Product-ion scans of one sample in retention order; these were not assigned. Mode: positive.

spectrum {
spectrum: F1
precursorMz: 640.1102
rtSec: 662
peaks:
- 351.2257 (43),
- 380.2472 (69),
- 389.2518 (68),
- 409.2672 (100),
- 438.2877 (78),
- 447.2934 (76),
- 467.3101 (86),
- 467.8104 (44),
- 496.3297 (56),
- 525.3504 (41)
}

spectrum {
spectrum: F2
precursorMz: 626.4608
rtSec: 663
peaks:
- 87.0427 (5),
- 99.0793 (5),
- 117.0902 (7),
- 175.1319 (6),
- 478.9936 (5),
- 541.0109 (12),
- 623.0334 (100),
- 624.0370 (28)
}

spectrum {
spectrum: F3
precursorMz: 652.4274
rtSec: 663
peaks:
- 337.1041 (31),
- 338.1087 (6),
- 563.3788 (5),
- 621.4213 (6),
- 648.4429 (11),
- 648.7770 (56),
- 649.1113 (100),
- 649.4456 (55),
- 649.7801 (14),
- 650.1127 (5)
}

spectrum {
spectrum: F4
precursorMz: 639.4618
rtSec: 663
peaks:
- 351.2240 (50),
- 380.2461 (81),
- 389.2507 (73),
- 409.2674 (85),
- 438.2884 (99),
- 438.7906 (59),
- 447.2933 (75),
- 467.3094 (100),
- 467.8105 (51),
- 496.3304 (65)
}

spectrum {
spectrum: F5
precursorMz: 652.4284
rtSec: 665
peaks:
- 337.1046 (30),
- 338.1080 (6),
- 563.3801 (5),
- 621.4213 (5),
- 648.4433 (8),
- 648.7769 (64),
- 649.1117 (100),
- 649.4464 (54),
- 649.7800 (16),
- 650.1128 (5)
}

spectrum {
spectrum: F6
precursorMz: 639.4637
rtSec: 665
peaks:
- 117.0898 (43),
- 380.2461 (59),
- 389.2521 (63),
- 409.2673 (96),
- 438.2888 (100),
- 438.7906 (42),
- 447.2938 (67),
- 467.3097 (69),
- 496.3311 (55),
- 525.3524 (47)
}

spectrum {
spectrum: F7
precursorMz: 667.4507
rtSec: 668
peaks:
- 174.0719 (3),
- 203.0931 (7),
- 232.1151 (3),
- 247.0456 (4),
- 455.2567 (3),
- 648.1061 (8),
- 648.4435 (11),
- 648.7770 (8),
- 664.4644 (3),
- 667.4556 (100)
}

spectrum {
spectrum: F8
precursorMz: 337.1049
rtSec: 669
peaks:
- 69.0685 (5),
- 97.1000 (5),
- 117.9585 (10),
- 337.1026 (100)
}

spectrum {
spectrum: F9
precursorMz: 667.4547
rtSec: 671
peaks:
- 174.0707 (1),
- 247.0466 (1),
- 380.2516 (1),
- 563.3791 (1),
- 648.1065 (3),
- 648.4452 (4),
- 648.7802 (1),
- 649.1089 (1),
- 665.9463 (1),
- 667.4550 (100)
}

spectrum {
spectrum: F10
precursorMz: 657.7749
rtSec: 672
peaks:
- 115.0753 (14),
- 379.2354 (11),
- 387.2322 (14),
- 389.2476 (12),
- 408.2585 (13),
- 409.2653 (18),
- 438.2823 (13),
- 447.2900 (12),
- 467.3094 (17),
- 657.7740 (100)
}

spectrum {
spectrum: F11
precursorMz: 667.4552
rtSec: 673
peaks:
- 117.0905 (1),
- 447.2971 (1),
- 496.3264 (1),
- 505.3349 (1),
- 621.4246 (1),
- 648.1086 (1),
- 648.4423 (1),
- 648.7751 (1),
- 664.4711 (1),
- 667.4556 (100)
}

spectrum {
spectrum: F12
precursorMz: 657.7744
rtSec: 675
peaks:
- 351.2249 (16),
- 380.2473 (21),
- 389.2517 (20),
- 409.2684 (20),
- 438.2911 (27),
- 438.7918 (18),
- 447.2923 (19),
- 467.3102 (25),
- 496.3284 (19),
- 657.7733 (100)
}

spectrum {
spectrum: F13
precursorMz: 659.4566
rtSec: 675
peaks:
- 117.0904 (20),
- 380.2448 (21),
- 409.2675 (32),
- 438.2883 (25),
- 438.7918 (19),
- 447.2953 (22),
- 467.3071 (33),
- 496.3276 (18),
- 657.4390 (100),
- 657.7740 (89)
}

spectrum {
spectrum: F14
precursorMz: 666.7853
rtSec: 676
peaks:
- 117.0901 (2),
- 342.2209 (2),
- 389.2553 (3),
- 409.2679 (3),
- 438.2890 (3),
- 447.2982 (3),
- 467.3085 (4),
- 496.3340 (2),
- 563.3743 (2),
- 666.7847 (100)
}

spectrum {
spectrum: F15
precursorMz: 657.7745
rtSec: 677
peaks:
- 117.0897 (27),
- 380.2473 (33),
- 389.2517 (39),
- 409.2678 (46),
- 438.2879 (60),
- 447.2940 (37),
- 467.3109 (52),
- 496.3314 (37),
- 525.3505 (26),
- 657.7753 (100)
}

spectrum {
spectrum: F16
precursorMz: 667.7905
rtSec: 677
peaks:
- 666.7841 (7),
- 667.1190 (8),
- 667.4559 (93),
- 667.7906 (100),
- 668.1250 (63)
}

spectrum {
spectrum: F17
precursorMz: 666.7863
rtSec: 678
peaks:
- 389.2538 (5),
- 409.2681 (4),
- 438.2889 (6),
- 447.2944 (4),
- 467.3081 (5),
- 496.3274 (4),
- 505.3347 (4),
- 563.3802 (4),
- 621.4238 (3),
- 666.7836 (100)
}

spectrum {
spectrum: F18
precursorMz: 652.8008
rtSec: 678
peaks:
- 108.0846 (17),
- 117.0900 (24),
- 157.1209 (10),
- 175.1317 (14),
- 337.1035 (100),
- 338.1092 (23),
- 389.2509 (10),
- 447.2982 (11),
- 505.3367 (9),
- 649.4453 (11)
}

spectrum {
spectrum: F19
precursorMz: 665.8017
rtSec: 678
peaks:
- 331.2072 (64),
- 380.2479 (65),
- 438.2868 (76),
- 447.2902 (81),
- 467.3107 (100),
- 496.3298 (44),
- 505.3390 (53),
- 563.3817 (56),
- 621.4219 (49),
- 663.4686 (57)
}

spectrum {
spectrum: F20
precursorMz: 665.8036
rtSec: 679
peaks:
- 380.2454 (81),
- 389.2545 (100),
- 409.2675 (96),
- 438.2866 (89),
- 447.2928 (64),
- 467.3091 (75),
- 505.3360 (83),
- 563.3823 (63),
- 621.4182 (74),
- 663.4662 (66)
}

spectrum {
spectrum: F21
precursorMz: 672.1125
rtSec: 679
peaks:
- 667.7890 (8),
- 668.1254 (20),
- 668.4596 (87),
- 668.7942 (100),
- 669.1273 (46),
- 669.4625 (13),
- 672.1141 (14)
}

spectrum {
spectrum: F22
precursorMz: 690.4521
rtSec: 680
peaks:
- 667.4562 (81),
- 667.7906 (100),
- 668.1252 (79),
- 668.4584 (36),
- 668.7957 (11),
- 686.7988 (7),
- 687.1408 (6),
- 687.4662 (9)
}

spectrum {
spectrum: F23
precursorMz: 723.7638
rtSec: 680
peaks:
- 667.4568 (90),
- 667.7892 (100),
- 668.1237 (67),
- 668.4601 (24),
- 668.7922 (14)
}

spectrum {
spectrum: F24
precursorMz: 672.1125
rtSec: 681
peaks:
- 667.7915 (5),
- 668.1262 (21),
- 668.4595 (100),
- 668.7929 (98),
- 669.1281 (51),
- 669.4578 (13),
- 672.1163 (15)
}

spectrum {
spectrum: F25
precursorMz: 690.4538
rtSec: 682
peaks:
- 667.4556 (84),
- 667.7903 (100),
- 668.1237 (67),
- 668.4580 (30),
- 668.7949 (14),
- 669.1278 (6),
- 687.1342 (8),
- 687.4723 (8)
}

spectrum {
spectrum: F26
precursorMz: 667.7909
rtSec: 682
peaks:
- 666.7828 (1),
- 667.1213 (1),
- 667.4563 (90),
- 667.7907 (100),
- 668.1254 (63)
}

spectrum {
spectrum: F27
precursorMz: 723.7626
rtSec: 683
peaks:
- 667.4574 (100),
- 667.7908 (84),
- 668.1260 (61),
- 668.4610 (26),
- 668.7949 (11),
- 685.4379 (7)
}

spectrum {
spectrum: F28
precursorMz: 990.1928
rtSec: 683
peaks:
- 99.0791 (1),
- 186.1238 (1),
- 447.2950 (1),
- 667.4516 (2),
- 667.7865 (3),
- 668.1280 (1),
- 988.6827 (1),
- 990.1936 (100)
}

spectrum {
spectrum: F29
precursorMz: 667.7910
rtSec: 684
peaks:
- 667.1193 (1),
- 667.4565 (90),
- 667.7910 (100),
- 668.1255 (63)
}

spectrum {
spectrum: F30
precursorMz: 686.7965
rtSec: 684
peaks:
- 667.4550 (91),
- 667.7904 (100),
- 668.1251 (51),
- 668.4598 (24),
- 668.7931 (9),
- 686.8008 (80)
}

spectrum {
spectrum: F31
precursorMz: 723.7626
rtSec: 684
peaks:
- 667.4559 (96),
- 667.7898 (93),
- 668.1248 (56),
- 668.4626 (22),
- 668.7950 (12),
- 685.4379 (100),
- 686.4416 (34),
- 687.4398 (6)
}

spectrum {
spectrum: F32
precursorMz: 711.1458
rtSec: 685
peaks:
- 365.1368 (16),
- 366.1386 (6),
- 389.2498 (5),
- 667.4534 (38),
- 667.7897 (36),
- 668.1243 (27),
- 668.4625 (14),
- 686.1321 (10),
- 686.8042 (9),
- 711.1457 (100)
}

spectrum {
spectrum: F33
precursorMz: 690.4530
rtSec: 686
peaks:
- 667.4561 (90),
- 667.7900 (100),
- 668.1248 (61),
- 668.4598 (24),
- 668.7932 (11),
- 686.8013 (19),
- 687.1370 (41),
- 687.4581 (44),
- 687.8072 (13),
- 688.4529 (8)
}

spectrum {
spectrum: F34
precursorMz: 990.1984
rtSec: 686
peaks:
- 337.1005 (1),
- 667.4553 (2),
- 667.7968 (3),
- 668.1296 (2),
- 988.6905 (1),
- 990.1929 (100)
}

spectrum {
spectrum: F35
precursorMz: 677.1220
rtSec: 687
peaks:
- 337.1046 (21),
- 365.1360 (51),
- 366.1427 (9),
- 379.2365 (4),
- 380.2438 (5),
- 438.2878 (4),
- 495.3156 (5),
- 661.4531 (9),
- 661.7862 (6),
- 677.1228 (100)
}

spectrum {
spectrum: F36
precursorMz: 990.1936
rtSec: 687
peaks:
- 432.9694 (1),
- 667.4594 (3),
- 667.7985 (2),
- 668.1290 (3),
- 764.5286 (1),
- 783.5498 (1),
- 990.1935 (100)
}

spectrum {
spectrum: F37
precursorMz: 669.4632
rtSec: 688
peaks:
- 667.4565 (88),
- 667.7911 (100)
}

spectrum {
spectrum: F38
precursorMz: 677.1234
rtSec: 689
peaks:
- 115.0750 (5),
- 337.1072 (17),
- 338.1115 (4),
- 365.1371 (36),
- 366.1383 (8),
- 408.2570 (5),
- 467.3110 (4),
- 661.4496 (5),
- 661.7887 (4),
- 677.1222 (100)
}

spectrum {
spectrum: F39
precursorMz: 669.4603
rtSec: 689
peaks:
- 667.4568 (88),
- 667.7908 (100)
}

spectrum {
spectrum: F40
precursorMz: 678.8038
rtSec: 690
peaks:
- 337.1069 (14),
- 338.1088 (5),
- 365.1380 (34),
- 366.1397 (7),
- 437.2775 (5),
- 661.4493 (4),
- 661.7889 (5),
- 676.7885 (100),
- 677.1233 (99)
}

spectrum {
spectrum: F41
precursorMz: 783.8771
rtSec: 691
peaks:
- 667.4515 (9),
- 667.7889 (13),
- 668.1392 (4),
- 668.4529 (3),
- 687.1375 (6),
- 764.1934 (9),
- 764.5284 (11),
- 764.8592 (6),
- 782.1905 (4),
- 783.8746 (100)
}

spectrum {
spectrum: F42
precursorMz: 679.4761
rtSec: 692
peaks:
- 337.1055 (17),
- 365.1357 (29),
- 366.1390 (6),
- 380.2471 (6),
- 438.2878 (7),
- 467.3088 (6),
- 676.7888 (76),
- 677.1221 (100),
- 677.4565 (62),
- 677.7887 (25)
}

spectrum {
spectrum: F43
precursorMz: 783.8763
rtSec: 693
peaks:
- 129.9868 (4),
- 667.4540 (6),
- 686.8071 (10),
- 687.1356 (5),
- 687.4813 (4),
- 764.1934 (10),
- 764.5358 (9),
- 764.8658 (7),
- 765.1987 (5),
- 783.8738 (100)
}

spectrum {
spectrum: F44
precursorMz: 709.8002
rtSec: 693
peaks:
- 365.1374 (33),
- 667.7922 (7),
- 686.1276 (17),
- 686.4659 (22),
- 686.8012 (99),
- 687.1386 (100),
- 687.4735 (55),
- 687.8090 (21),
- 688.1393 (12),
- 707.1722 (6)
}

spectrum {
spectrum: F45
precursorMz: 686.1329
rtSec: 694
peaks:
- 380.2451 (1),
- 389.2484 (1),
- 438.2896 (1),
- 447.3000 (2),
- 467.3112 (1),
- 667.4528 (7),
- 667.7889 (11),
- 668.1273 (5),
- 668.4618 (2),
- 686.1317 (100)
}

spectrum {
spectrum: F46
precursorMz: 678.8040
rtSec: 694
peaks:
- 337.1054 (16),
- 365.1364 (30),
- 380.2468 (10),
- 409.2698 (19),
- 438.2904 (16),
- 447.2939 (11),
- 467.3104 (14),
- 525.3513 (12),
- 676.7880 (87),
- 677.1234 (100)
}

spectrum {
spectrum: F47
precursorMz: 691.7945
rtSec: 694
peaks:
- 667.4561 (50),
- 667.7917 (56),
- 668.1252 (41),
- 668.4589 (16),
- 687.4707 (8),
- 687.8092 (41),
- 688.1404 (100),
- 688.4754 (76),
- 688.8080 (32),
- 691.7999 (59)
}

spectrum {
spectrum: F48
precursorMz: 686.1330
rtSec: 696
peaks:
- 380.2449 (2),
- 409.2693 (4),
- 438.2848 (3),
- 447.2912 (2),
- 667.4556 (7),
- 667.7901 (7),
- 668.1249 (4),
- 668.4696 (2),
- 679.4642 (3),
- 686.1322 (100)
}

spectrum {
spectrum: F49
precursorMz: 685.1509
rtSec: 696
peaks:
- 380.2479 (53),
- 438.2840 (69),
- 447.2939 (76),
- 467.3147 (65),
- 467.8120 (52),
- 496.3332 (68),
- 525.3510 (60),
- 667.4546 (100),
- 667.7889 (86),
- 679.4606 (81)
}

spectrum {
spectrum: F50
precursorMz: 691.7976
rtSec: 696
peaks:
- 667.4572 (17),
- 667.7911 (24),
- 668.1239 (18),
- 687.1415 (8),
- 687.4669 (13),
- 687.8070 (37),
- 688.1406 (100),
- 688.4746 (84),
- 688.8112 (24),
- 691.7964 (69)
}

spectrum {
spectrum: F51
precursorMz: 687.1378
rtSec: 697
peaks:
- 686.1322 (5),
- 686.4657 (5),
- 686.8037 (89),
- 687.1378 (100),
- 687.4725 (65)
}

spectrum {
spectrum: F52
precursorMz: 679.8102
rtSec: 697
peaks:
- 365.1370 (73),
- 380.2457 (55),
- 409.2679 (54),
- 438.2875 (72),
- 447.2934 (48),
- 467.3105 (64),
- 496.3309 (51),
- 676.7855 (90),
- 677.1227 (100),
- 677.4548 (58)
}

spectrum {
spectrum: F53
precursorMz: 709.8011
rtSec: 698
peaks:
- 365.1356 (9),
- 686.8045 (83),
- 687.1373 (100),
- 687.4725 (62),
- 687.8054 (27),
- 688.1417 (12),
- 688.4743 (4)
}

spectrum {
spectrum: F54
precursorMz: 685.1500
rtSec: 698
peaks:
- 380.2444 (69),
- 389.2515 (100),
- 409.2670 (97),
- 438.2838 (76),
- 447.2923 (83),
- 467.8141 (61),
- 496.3295 (81),
- 505.3391 (67),
- 621.4188 (68),
- 679.4652 (65)
}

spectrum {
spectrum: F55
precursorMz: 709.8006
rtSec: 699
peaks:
- 365.1351 (8),
- 686.8037 (97),
- 687.1384 (100),
- 687.4719 (68),
- 687.8052 (35),
- 688.1389 (13),
- 688.4753 (5)
}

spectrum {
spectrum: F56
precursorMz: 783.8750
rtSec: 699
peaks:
- 158.9618 (2),
- 686.8009 (5),
- 687.1376 (9),
- 687.4782 (5),
- 687.8079 (3),
- 688.1415 (2),
- 764.1937 (1),
- 764.5370 (2),
- 764.8647 (2),
- 783.8743 (100)
}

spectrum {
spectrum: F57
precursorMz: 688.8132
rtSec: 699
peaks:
- 686.8032 (86),
- 687.1377 (100)
}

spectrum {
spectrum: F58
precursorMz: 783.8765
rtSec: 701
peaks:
- 686.8021 (11),
- 687.1384 (11),
- 687.4729 (7),
- 687.8093 (1),
- 730.8280 (1),
- 764.1906 (1),
- 764.5291 (2),
- 782.1782 (1),
- 782.2868 (1),
- 783.8750 (100)
}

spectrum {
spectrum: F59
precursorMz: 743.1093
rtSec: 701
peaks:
- 686.8021 (83),
- 687.1376 (100),
- 687.4711 (64),
- 687.8079 (26),
- 688.1396 (12)
}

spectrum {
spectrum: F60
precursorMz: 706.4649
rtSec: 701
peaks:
- 365.1350 (7),
- 686.8032 (98),
- 687.1369 (100),
- 687.4725 (52),
- 687.8069 (22),
- 688.1409 (6)
}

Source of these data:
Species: Homo sapiens
Acquired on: maXis
Treatment: after probiotic supplement
Method: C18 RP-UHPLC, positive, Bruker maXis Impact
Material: rectal swab
Clinical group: pregnant
Study: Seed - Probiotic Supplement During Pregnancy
